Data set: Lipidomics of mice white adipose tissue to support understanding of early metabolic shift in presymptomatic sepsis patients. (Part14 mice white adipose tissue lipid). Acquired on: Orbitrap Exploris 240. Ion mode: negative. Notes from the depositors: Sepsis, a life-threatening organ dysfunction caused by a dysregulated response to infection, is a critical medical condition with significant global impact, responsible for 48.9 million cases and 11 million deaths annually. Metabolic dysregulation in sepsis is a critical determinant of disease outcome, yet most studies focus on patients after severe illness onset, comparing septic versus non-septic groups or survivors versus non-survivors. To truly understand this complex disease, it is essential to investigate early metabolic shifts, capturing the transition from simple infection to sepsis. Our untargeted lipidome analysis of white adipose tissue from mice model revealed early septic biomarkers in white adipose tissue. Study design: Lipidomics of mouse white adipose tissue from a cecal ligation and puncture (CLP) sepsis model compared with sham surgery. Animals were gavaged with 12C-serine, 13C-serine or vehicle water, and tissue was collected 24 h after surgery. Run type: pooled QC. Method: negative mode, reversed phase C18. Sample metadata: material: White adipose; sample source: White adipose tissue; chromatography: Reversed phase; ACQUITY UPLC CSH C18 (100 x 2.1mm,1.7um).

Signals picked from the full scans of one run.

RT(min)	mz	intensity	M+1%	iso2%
0.54	221.842	8.2e5	-	-
0.55	222.811	2.3e6	-	-
0.55	205.840	1.8e6	2	104
0.55	201.802	1.3e6	-	-
0.55	219.845	1.1e6	-	-
0.55	257.819	5.9e5	-	-
0.55	209.834	5.9e5	-	-
0.55	255.822	5.9e5	-	-
0.55	216.822	3.7e5	-	-
0.56	241.823	1.9e6	-	-
0.56	243.820	1.5e6	-	-
0.56	228.846	1.3e6	-	-
0.56	242.898	1.0e6	-	-
0.56	230.843	8.4e5	-	-
0.56	244.895	6.7e5	-	-
0.56	265.904	3.8e5	-	-
0.56	206.855	3.2e5	-	-
0.56	278.828	3.1e5	-	-
0.56	229.921	2.9e5	-	-
0.58	217.866	4.9e5	-	-
0.62	210.950	7.9e5	-	-
0.62	256.955	6.8e5	-	-
0.62	221.025	3.8e5	-	-
0.63	291.885	1.6e6	-	-
0.63	282.989	1.5e6	9	5
0.63	301.914	1.3e6	14	35
0.63	293.882	1.0e6	-	-
0.63	337.890	6.1e5	-	-
0.63	300.999	6.1e5	-	-
0.63	329.859	5.4e5	-	-
0.63	327.862	5.0e5	-	-
0.63	339.887	4.1e5	-	-
0.63	311.943	4.1e5	-	-
0.63	347.919	3.7e5	-	-
0.64	329.927	2.5e6	17	47
0.64	339.955	1.2e6	19	11
0.64	451.016	8.5e5	24	-
0.64	461.977	6.3e5	31	19
0.64	507.983	4.8e5	34	17
0.64	387.000	4.4e5	29	-
0.64	228.960	3.1e5	-	-
0.64	469.941	2.7e5	-	-
0.65	375.932	1.6e6	22	38
0.65	224.027	1.4e6	-	-
0.65	365.903	1.1e6	24	81
0.65	225.008	1.0e6	-	-
0.65	225.025	8.9e5	-	-
0.65	241.039	8.2e5	-	-
0.65	385.961	7.9e5	21	19
0.65	299.026	7.3e5	-	-
0.65	497.954	5.9e5	34	51
0.65	479.029	5.7e5	38	27
0.65	431.985	4.5e5	25	-
0.65	405.925	4.2e5	21	34
0.65	421.956	4.0e5	29	45
0.66	299.934	1.7e6	16	43
0.66	535.996	1.6e6	43	30
0.66	309.963	1.3e6	14	11
0.66	384.000	9.2e5	28	18
0.66	319.080	8.9e5	12	-
0.66	459.999	6.7e5	38	21
0.66	403.031	2.7e5	-	-
0.68	289.906	6.4e5	-	-
0.68	291.902	4.5e5	14	-
0.68	327.976	4.0e5	-	-
0.68	338.005	3.0e5	-	-
0.68	329.973	2.9e5	-	-
0.70	610.014	5.9e5	54	-
0.71	407.940	3.2e5	-	-
0.72	684.034	1.6e6	63	-
0.72	300.963	1.3e6	14	78
0.72	439.922	1.0e6	28	78
0.72	401.950	5.1e5	-	-
0.72	686.013	4.8e5	60	65
0.72	479.944	3.1e5	42	44
0.74	299.043	2.6e6	15	-
0.74	433.006	9.5e5	21	19
0.74	451.930	4.9e5	-	-
0.74	323.969	4.5e5	-	-
0.74	520.268	4.4e5	-	-
0.74	441.902	3.9e5	-	-
0.74	429.050	3.6e5	-	-
0.74	443.898	3.0e5	-	-
0.74	267.002	2.8e5	-	-
0.75	202.079	2.7e6	9	-
0.75	315.058	1.9e6	26	18
0.75	317.037	1.9e6	20	-
0.75	373.045	1.3e6	28	-
0.75	538.061	1.3e6	26	69
0.75	420.250	8.4e5	24	-
0.75	209.155	8.1e5	-	-
0.75	569.209	7.2e5	-	-
0.75	374.244	7.0e5	25	-
0.75	351.034	7.0e5	30	57
0.75	253.144	5.6e5	-	-
0.75	339.074	4.8e5	-	-
0.75	363.042	4.8e5	-	-
0.75	353.014	4.2e5	-	-
0.75	529.166	3.7e5	-	-
0.75	203.074	3.5e5	-	-
0.75	341.053	2.9e5	-	-
0.76	227.005	1.6e6	-	-
0.76	574.038	1.3e6	28	86
0.76	203.087	1.1e6	-	-
0.76	357.013	1.0e6	30	23
0.76	433.964	1.0e6	39	20
0.76	321.982	9.4e5	36	-
0.76	578.032	4.4e5	-	-
0.76	335.117	3.7e5	-	-
0.76	548.091	3.5e5	-	-
0.76	361.063	3.2e5	-	-
0.76	404.150	3.1e5	-	-
0.77	226.007	2.0e6	10	-
0.77	224.027	2.0e6	9	-
0.77	375.024	9.9e5	27	19
0.77	240.058	9.2e5	-	-
0.77	381.987	8.0e5	21	-
0.77	241.057	6.2e5	-	-
0.77	447.063	5.5e5	-	-
0.77	405.011	5.4e5	35	-
0.77	338.984	5.2e5	-	-
0.77	327.034	4.9e5	-	-
0.77	329.030	3.3e5	-	-
0.78	431.027	2.6e6	31	14
0.78	608.036	2.2e6	53	29
0.78	449.951	1.4e6	29	40
0.78	503.085	1.3e6	44	30
0.78	459.980	1.1e6	30	-
0.78	530.043	8.8e5	48	-
0.78	423.935	8.2e5	29	46
0.78	265.148	4.9e5	-	-
0.78	339.056	3.3e5	-	-
0.78	451.969	3.0e5	-	-
0.79	461.019	1.0e6	24	-
0.79	301.006	8.8e5	24	-
0.79	371.958	8.3e5	-	-
0.79	505.047	7.3e5	-	-
0.79	479.943	6.5e5	-	-
0.79	439.922	4.9e5	-	-
0.79	377.947	4.9e5	-	-
0.79	396.959	4.7e5	-	-
0.79	328.956	4.4e5	-	-
0.79	686.032	4.0e5	-	-
0.79	481.941	3.8e5	-	-
0.79	399.035	3.7e5	-	-
0.79	371.041	3.5e5	-	-
0.79	517.986	3.3e5	-	-
0.79	330.953	3.0e5	-	-
0.80	367.918	5.3e5	-	-
0.80	490.993	4.2e5	30	-
0.80	444.988	3.8e5	47	-
0.80	668.002	3.8e5	58	-
0.80	758.052	3.2e5	-	-
0.80	517.917	3.0e5	-	-
0.80	299.150	2.8e5	-	-
0.81	568.014	1.2e6	39	51
0.81	549.090	9.9e5	54	23
0.81	463.912	3.5e5	-	-
0.81	654.042	2.8e5	-	-
0.82	283.067	9.1e5	21	-
0.82	622.052	7.8e5	50	-
0.82	451.016	7.8e5	28	-
0.82	612.024	7.1e5	40	-
0.82	415.086	6.6e5	31	-
0.82	367.987	4.9e5	26	-
0.82	403.895	4.7e5	-	-
0.82	417.046	3.6e5	-	-
0.82	596.054	3.4e5	-	-
0.82	389.076	3.3e5	-	-
0.82	407.933	3.2e5	35	-
0.82	653.101	2.9e5	29	-
0.82	282.070	2.8e5	-	-
0.82	637.026	2.8e5	-	-
0.82	583.937	2.7e5	42	49
0.83	818.110	2.3e6	65	45
0.83	373.039	2.3e6	-	-
0.83	285.065	1.7e6	21	-
0.83	429.987	1.6e6	25	13
0.83	682.054	1.4e6	52	38
0.83	603.991	1.2e6	51	95
0.83	399.901	1.1e6	26	94
0.83	401.992	6.4e5	24	-
0.83	413.924	5.4e5	-	-
0.83	469.941	3.9e5	47	40
0.83	459.912	3.8e5	-	-
0.83	565.012	3.8e5	48	33
0.83	444.039	3.3e5	-	-
0.83	375.036	3.2e5	-	-
0.83	674.031	3.1e5	43	-
0.83	469.021	2.9e5	-	-
0.83	445.041	2.6e5	-	-
0.84	487.993	2.3e6	38	21
0.84	391.963	5.4e5	20	55
0.84	434.011	3.2e5	-	-
0.86	317.101	1.0e6	-	-
0.86	540.115	9.3e5	-	-
0.86	530.087	9.2e5	-	-
0.86	511.162	6.8e5	37	-
0.86	414.995	6.6e5	-	-
0.86	532.084	5.2e5	-	-
